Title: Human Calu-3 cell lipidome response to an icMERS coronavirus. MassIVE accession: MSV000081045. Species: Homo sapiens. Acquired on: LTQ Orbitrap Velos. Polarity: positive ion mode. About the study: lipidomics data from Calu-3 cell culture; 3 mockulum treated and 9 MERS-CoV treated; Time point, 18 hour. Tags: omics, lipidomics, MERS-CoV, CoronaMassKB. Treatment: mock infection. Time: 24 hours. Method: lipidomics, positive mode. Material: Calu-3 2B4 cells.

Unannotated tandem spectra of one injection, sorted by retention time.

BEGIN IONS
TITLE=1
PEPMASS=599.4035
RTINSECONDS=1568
220.1772 100
219.1738 93
221.1803 36
476.4005 7
164.9201 6
133.8243 6
528.9586 5
490.8440 5
133.0854 5
426.5186 5
514.4135 5
253.1386 4
152.0405 4
228.9382 4
281.9031 4
212.8100 4
310.9803 4
166.1723 4
235.9981 4
END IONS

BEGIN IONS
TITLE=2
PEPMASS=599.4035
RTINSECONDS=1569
220.1225 100
219.1154 75
221.1416 35
582.4763 32
581.4612 26
476.5235 8
590.9103 6
525.6580 6
526.5020 5
539.3608 4
540.4257 4
515.2855 3
543.4056 3
541.3921 3
END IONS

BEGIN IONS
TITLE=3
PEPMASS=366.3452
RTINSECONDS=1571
348.3115 100
349.2586 42
123.0831 16
254.3093 15
330.3215 13
308.2400 12
268.2354 12
282.2735 11
306.3118 10
184.0249 9
311.2870 9
331.3604 8
198.1309 8
339.3215 7
338.3857 7
309.1301 7
307.2905 6
240.2235 6
279.0711 6
337.2519 5
170.0695 5
124.0589 5
166.1270 5
334.3128 4
285.1012 4
294.2960 4
212.2457 4
293.2992 4
END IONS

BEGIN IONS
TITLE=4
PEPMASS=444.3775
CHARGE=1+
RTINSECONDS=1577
311.3508 100
428.1329 12
426.3692 11
177.0278 9
427.3027 8
325.3695 5
END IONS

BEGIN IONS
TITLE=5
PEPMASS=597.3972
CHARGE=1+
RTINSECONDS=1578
219.1285 100
579.5523 19
580.4779 19
512.4000 6
END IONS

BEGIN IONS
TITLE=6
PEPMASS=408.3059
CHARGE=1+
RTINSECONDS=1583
250.1641 100
221.1397 75
266.1624 72
362.3332 57
249.1597 26
390.3958 22
222.1299 17
406.3849 14
220.1466 13
248.1540 11
391.4541 10
348.2410 8
267.1477 6
363.3352 6
389.3894 5
294.2698 5
END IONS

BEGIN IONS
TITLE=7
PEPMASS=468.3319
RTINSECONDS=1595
296.3214 100
468.3337 80
450.3234 67
314.3317 57
294.3147 55
295.3180 42
312.3257 23
313.3288 21
394.2965 19
393.2939 6
449.3210 4
448.3177 3
END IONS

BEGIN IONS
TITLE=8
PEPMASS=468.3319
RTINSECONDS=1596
449.4099 100
450.3804 97
313.3595 26
314.3611 18
312.3496 11
448.5156 6
425.3740 5
295.3543 3
END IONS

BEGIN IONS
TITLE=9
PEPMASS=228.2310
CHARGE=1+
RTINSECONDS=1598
211.1641 100
193.1265 90
175.0985 38
210.2094 17
97.1257 4
151.1196 4
109.1478 3
END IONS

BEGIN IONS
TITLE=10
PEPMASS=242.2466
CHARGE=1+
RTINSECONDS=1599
224.1817 100
225.1263 98
182.1365 24
206.1097 21
200.1414 17
186.1497 14
88.0349 12
128.1334 10
201.0720 10
99.0865 10
207.0450 9
101.9963 9
122.9723 7
125.0032 7
183.0689 7
169.0073 6
165.0305 6
135.0872 5
97.9913 5
138.1013 5
214.1487 5
178.0450 5
116.0449 5
142.0078 5
184.0439 5
161.1448 5
180.0844 4
114.0430 4
END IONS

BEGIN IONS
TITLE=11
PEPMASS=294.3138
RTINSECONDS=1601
277.2478 100
276.2374 79
259.2724 17
234.1456 16
192.2027 11
266.3116 10
248.1648 10
196.1651 8
111.0952 8
170.1228 8
124.1129 7
142.1706 7
168.1163 7
235.1858 6
154.0910 6
97.1116 6
252.0968 6
238.2918 6
221.2220 6
123.1401 6
153.2025 6
236.2528 5
109.0615 5
220.2032 5
135.1780 5
151.1048 5
167.2012 4
249.3017 4
END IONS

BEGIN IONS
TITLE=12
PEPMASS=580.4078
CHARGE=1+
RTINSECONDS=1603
496.4245 100
525.3064 96
353.2179 25
497.4287 16
524.6058 14
562.4512 13
564.2283 5
469.1765 4
297.2224 3
END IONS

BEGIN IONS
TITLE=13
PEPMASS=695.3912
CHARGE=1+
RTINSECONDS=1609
637.3402 100
581.2782 35
353.1867 15
695.3913 11
525.2141 5
END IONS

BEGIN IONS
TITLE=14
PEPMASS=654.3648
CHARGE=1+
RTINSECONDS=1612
637.4697 100
636.5433 13
569.3901 5
596.5717 5
593.3049 3
END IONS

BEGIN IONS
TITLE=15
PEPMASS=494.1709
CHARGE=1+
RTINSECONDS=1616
475.4273 100
476.4115 71
339.3469 26
477.3986 14
436.5087 10
448.4433 8
445.2166 8
409.0949 7
451.3118 7
474.3404 7
421.5113 4
434.3607 4
321.3766 4
459.5169 4
457.6794 4
482.3507 3
435.4753 3
419.3732 3
END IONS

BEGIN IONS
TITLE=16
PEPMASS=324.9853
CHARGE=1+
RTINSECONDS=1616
307.2878 100
289.2853 22
123.1140 19
137.0123 16
95.0485 13
265.0218 9
165.1066 9
308.3586 8
109.1061 8
157.0218 8
279.2887 7
96.9304 7
149.1697 6
163.1185 6
181.2220 6
249.2801 6
205.1838 6
151.0629 5
267.2184 5
153.0996 5
111.0976 5
247.2536 5
179.1506 5
212.2271 4
191.1577 4
268.2751 4
83.0546 4
81.1150 4
END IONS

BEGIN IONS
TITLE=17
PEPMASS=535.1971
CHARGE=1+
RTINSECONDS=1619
517.5002 100
475.4026 28
518.4449 22
516.5530 22
477.2848 19
526.9633 17
460.8773 15
499.5315 14
491.2460 14
476.3627 10
479.4855 9
449.4669 9
473.4882 8
489.5793 7
461.6884 7
474.4139 6
282.2700 6
391.2854 6
295.1333 6
472.3393 5
407.3615 5
283.3453 5
233.0871 4
351.3622 4
450.9719 4
395.4819 4
450.2820 4
459.5217 4
END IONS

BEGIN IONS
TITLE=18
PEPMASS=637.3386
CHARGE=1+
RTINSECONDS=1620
637.3412 100
581.2822 95
353.1873 95
525.2209 23
165.0311 13
297.1248 11
241.0625 7
525.1541 4
END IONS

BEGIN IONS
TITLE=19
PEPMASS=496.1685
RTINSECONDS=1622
478.4656 100
479.4364 43
477.4233 24
440.2888 20
410.9449 14
439.3238 13
438.4187 12
436.3884 8
461.3462 8
451.5508 7
184.1387 6
452.5015 6
422.4545 5
433.3219 5
397.6744 5
437.5175 4
453.8841 4
355.3969 4
314.2871 4
253.2320 4
342.3420 4
447.2187 4
411.7286 4
288.9766 4
414.3987 3
311.2177 3
407.7475 3
454.5452 3
END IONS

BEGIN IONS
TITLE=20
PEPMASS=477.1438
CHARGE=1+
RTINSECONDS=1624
459.4387 100
458.4737 25
460.3713 22
442.4566 21
417.3879 18
441.4109 16
377.4205 7
393.0425 7
434.3582 7
194.0569 6
321.3763 6
419.4948 6
387.3905 6
431.4796 6
435.3695 5
392.1682 5
403.1331 5
433.2937 5
386.3699 5
421.4004 5
405.4565 4
196.1540 4
375.2503 4
416.4153 4
444.3673 4
123.1560 4
323.3595 3
349.3067 3
END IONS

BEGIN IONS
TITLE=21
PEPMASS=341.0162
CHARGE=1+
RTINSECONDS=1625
325.0029 100
323.2692 11
322.3859 7
313.3747 5
END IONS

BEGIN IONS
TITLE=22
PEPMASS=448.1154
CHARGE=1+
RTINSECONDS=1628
294.3149 100
344.0150 47
362.0255 30
343.0149 21
342.0179 14
361.0264 12
149.0443 11
147.0653 5
150.0439 5
151.0412 5
327.9825 5
183.1492 4
360.0248 4
END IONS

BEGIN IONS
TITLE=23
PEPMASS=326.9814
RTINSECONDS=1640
326.9840 100
298.3101 6
310.9614 1
311.9581 1
END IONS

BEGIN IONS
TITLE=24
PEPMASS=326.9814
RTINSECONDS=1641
298.2783 100
250.9552 24
309.2753 23
308.3691 15
281.2411 13
267.1106 7
271.3054 7
282.3244 6
284.2357 5
132.9766 4
290.2372 4
291.2498 3
174.9654 3
243.2691 3
END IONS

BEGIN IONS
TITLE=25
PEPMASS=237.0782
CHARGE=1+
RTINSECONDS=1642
237.0792 100
195.0358 96
116.9677 65
134.9784 7
END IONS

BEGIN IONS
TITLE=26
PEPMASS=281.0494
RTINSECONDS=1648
263.2024 100
264.1931 48
245.1914 37
262.2307 22
246.2120 20
165.1749 6
221.2064 5
123.0734 4
179.1277 4
166.1697 3
180.1833 3
135.0411 3
151.0476 3
END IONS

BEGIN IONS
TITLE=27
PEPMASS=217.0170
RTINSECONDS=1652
157.0573 100
172.9832 90
155.0231 89
199.1024 85
174.9669 20
176.0239 16
147.0008 14
114.0723 10
114.9250 10
198.0852 9
161.0897 8
69.0988 6
111.1278 6
157.9584 5
189.1783 5
181.0847 5
153.0857 4
144.0626 3
109.8440 3
200.2510 3
159.1020 3
END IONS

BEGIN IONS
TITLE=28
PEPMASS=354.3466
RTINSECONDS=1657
336.3828 100
103.0303 93
175.0651 59
267.0034 55
337.2841 49
284.9962 26
294.2678 10
269.0153 7
339.1446 6
297.2271 5
109.0695 4
309.7618 3
END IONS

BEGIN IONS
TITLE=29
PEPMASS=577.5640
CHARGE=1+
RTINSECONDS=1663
296.2368 100
282.2108 77
560.4199 6
559.4926 6
279.2084 5
265.2464 5
517.4991 4
247.2580 3
END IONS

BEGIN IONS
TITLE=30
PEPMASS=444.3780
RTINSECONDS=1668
426.3796 100
300.3141 62
427.3687 37
311.3237 23
325.3570 23
388.2703 18
429.0945 18
340.9950 17
387.2594 14
386.3673 9
384.3883 8
385.3125 8
340.3171 6
188.1392 6
224.1439 5
326.3992 5
285.2055 5
398.4743 5
318.2076 5
304.1761 4
372.2900 4
407.3522 4
358.9924 4
223.1132 4
401.4523 4
357.1081 4
371.4101 3
259.0677 3
END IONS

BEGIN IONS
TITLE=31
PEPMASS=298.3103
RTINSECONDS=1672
281.2764 100
263.2747 46
280.2141 24
282.1381 15
228.1715 4
116.0988 3
207.1293 3
END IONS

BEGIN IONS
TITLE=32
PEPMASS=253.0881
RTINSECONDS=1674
235.1680 100
195.0111 57
211.0451 49
192.9982 35
196.2100 22
59.0643 18
236.1428 13
217.2664 12
151.0167 10
109.1070 10
169.0648 7
138.1689 7
176.9567 7
123.0636 6
137.1420 5
210.2644 5
95.0756 5
139.1334 5
178.1494 4
179.1144 4
175.1962 4
153.1675 4
125.0303 4
223.1380 4
143.1615 4
183.2267 4
181.1157 4
165.1970 3
END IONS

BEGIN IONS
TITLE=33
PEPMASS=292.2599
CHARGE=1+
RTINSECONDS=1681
274.1995 100
275.2433 56
250.2294 22
232.1396 18
257.2633 16
233.1021 14
234.2534 11
123.0176 11
109.1250 11
207.0520 11
166.1169 9
193.1264 9
177.0206 9
221.2687 9
149.1136 9
251.1226 8
176.1566 8
152.1466 7
205.2036 7
218.0179 7
208.1844 7
275.9815 7
96.0192 7
206.1143 7
229.1998 6
209.2673 6
256.2720 6
124.0708 5
END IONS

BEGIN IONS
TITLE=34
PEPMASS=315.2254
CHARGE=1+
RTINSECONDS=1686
296.2825 100
297.3160 87
298.2920 15
117.0274 14
254.7352 8
241.1753 7
259.1981 7
269.2166 7
273.1884 6
213.1438 6
189.1494 6
187.0605 6
240.2012 5
274.0612 4
257.1040 4
251.1859 3
245.2209 3
END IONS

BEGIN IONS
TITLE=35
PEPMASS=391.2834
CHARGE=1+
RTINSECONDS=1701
148.9102 100
279.0935 85
373.3237 64
166.9266 25
112.9970 21
260.9913 13
333.3761 11
307.2274 9
71.0047 9
374.4102 8
331.2955 7
335.3234 6
349.2156 6
195.0886 5
251.1552 5
109.0093 5
306.2031 5
293.2732 5
363.3979 5
315.2232 4
122.9969 4
347.2895 4
137.0935 4
325.3932 4
321.3957 4
355.2687 3
151.1120 3
303.3039 3
END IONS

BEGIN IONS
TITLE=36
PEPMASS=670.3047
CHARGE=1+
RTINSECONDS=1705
653.3431 100
614.3571 37
613.4141 6
480.3232 5
612.5854 4
585.3250 4
611.6914 3
END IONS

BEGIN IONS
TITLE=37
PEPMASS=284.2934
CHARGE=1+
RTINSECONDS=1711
266.2745 100
267.2361 66
248.2230 52
249.2284 33
247.2285 8
102.1389 6
116.1550 5
88.0988 5
242.1920 5
150.1643 5
167.1401 4
265.3325 4
227.1686 4
200.2043 4
95.0234 4
164.1505 4
163.1104 4
199.2415 4
125.0907 3
213.2538 3
143.1276 3
171.2195 3
228.1938 3
123.1203 3
166.1355 3
END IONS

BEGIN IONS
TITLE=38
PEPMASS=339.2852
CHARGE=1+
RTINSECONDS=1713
321.2866 100
303.3523 32
109.0508 15
279.1937 11
283.1635 11
95.0651 10
322.2463 8
122.9906 8
137.0974 8
265.2752 8
81.1003 7
83.0820 7
151.1792 6
177.2179 6
111.0944 6
293.2155 6
247.2630 6
241.0519 5
281.2269 5
191.2046 5
209.1587 5
254.0464 5
296.2164 4
149.0927 4
213.2640 4
97.0949 4
295.3029 4
135.0759 4
END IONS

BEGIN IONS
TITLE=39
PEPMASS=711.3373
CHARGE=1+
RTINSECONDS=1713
369.1816 100
520.2411 27
447.1678 27
181.0254 24
128.9527 10
213.1236 7
521.2523 7
242.9424 5
335.2633 5
126.8318 5
455.9892 5
92.1245 4
509.5600 4
346.8313 4
END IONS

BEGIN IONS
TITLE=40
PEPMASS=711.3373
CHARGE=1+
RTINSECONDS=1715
653.3619 100
369.2085 19
651.8102 6
447.2422 5
693.5565 4
520.3245 3
655.4345 3
END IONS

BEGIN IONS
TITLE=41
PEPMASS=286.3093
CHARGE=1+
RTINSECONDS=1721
268.3267 100
269.2474 15
102.0621 6
88.0906 4
105.0275 3
226.0341 3
228.0675 3
243.1530 3
END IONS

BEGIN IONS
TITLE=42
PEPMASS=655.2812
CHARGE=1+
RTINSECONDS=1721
599.2193 100
655.2821 53
543.1551 40
598.2211 11
542.1580 10
411.0614 9
331.0930 6
410.0666 4
330.0994 4
409.0622 3
117.0702 3
END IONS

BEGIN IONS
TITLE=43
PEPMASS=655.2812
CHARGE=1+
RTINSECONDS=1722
599.2946 100
638.3484 27
598.3204 15
637.5767 10
543.1969 10
371.2347 7
370.2628 7
369.2548 5
542.4601 4
449.3402 3
END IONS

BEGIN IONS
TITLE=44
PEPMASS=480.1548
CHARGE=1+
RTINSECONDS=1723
286.3343 100
462.4366 94
463.1936 73
326.3717 20
461.5264 20
445.2010 14
444.5405 6
420.5088 6
406.4637 5
435.6646 5
395.2058 5
419.4829 4
423.4410 4
464.2951 3
437.3426 3
END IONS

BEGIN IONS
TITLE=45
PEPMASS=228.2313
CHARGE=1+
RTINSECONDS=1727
211.1058 100
210.0989 49
193.1729 47
175.1639 42
128.0688 40
102.0797 23
170.1500 22
167.9832 21
88.0797 15
182.0815 12
183.1522 9
114.1212 8
169.1597 7
191.1224 6
140.0738 5
95.1137 5
192.2071 5
186.9652 5
143.0176 4
126.9085 4
113.0463 4
165.1448 4
142.0550 4
185.9696 4
END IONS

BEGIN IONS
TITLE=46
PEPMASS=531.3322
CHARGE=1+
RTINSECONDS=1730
513.4421 100
471.2577 39
473.3525 27
446.0159 24
487.3397 18
514.6041 16
495.4882 14
447.1051 12
489.3808 11
405.2099 11
494.5029 10
472.3582 9
361.3530 9
485.3990 8
410.3212 7
457.4687 7
493.2357 7
195.1072 7
369.2347 7
425.3290 7
122.0077 6
491.0196 6
475.4087 6
474.0264 6
295.1826 5
264.2729 5
449.3151 5
443.5121 5
END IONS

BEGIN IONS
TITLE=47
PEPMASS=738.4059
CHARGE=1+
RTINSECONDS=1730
738.4062 100
548.2714 20
213.1245 11
191.1427 1
530.2629 1
184.0728 1
END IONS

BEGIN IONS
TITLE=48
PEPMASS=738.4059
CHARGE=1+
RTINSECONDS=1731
548.3155 100
549.3256 16
213.0137 7
532.3814 4
530.3344 4
720.6125 3
END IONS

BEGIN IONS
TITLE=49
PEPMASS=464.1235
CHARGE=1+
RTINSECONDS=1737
446.4046 100
445.4124 83
447.2808 52
427.3676 18
270.2889 13
372.1718 13
428.3835 13
404.3530 11
417.4857 10
403.4689 10
209.0934 10
251.2003 9
195.0506 8
375.3496 8
406.3485 7
223.1182 7
239.1507 7
240.1368 7
293.2589 7
279.2326 7
405.3423 7
418.4876 6
419.3607 6
123.0983 6
237.1567 6
151.0697 6
177.0844 5
265.2890 5
END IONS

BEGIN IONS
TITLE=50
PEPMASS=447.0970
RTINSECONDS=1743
431.1409 100
429.3084 98
141.0540 34
289.1725 26
428.3461 16
430.2599 15
307.2475 14
387.4121 11
99.1378 9
411.1878 9
149.0527 9
391.2867 8
401.2276 7
223.0231 6
343.2528 6
363.2370 6
389.4633 5
359.2174 5
365.3716 5
386.7049 4
361.1635 4
305.1666 3
207.0945 3
END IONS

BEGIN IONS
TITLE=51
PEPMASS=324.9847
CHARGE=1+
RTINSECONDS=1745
324.9862 100
309.9626 1
109.1010 1
282.3157 1
95.0850 1
265.9883 1
END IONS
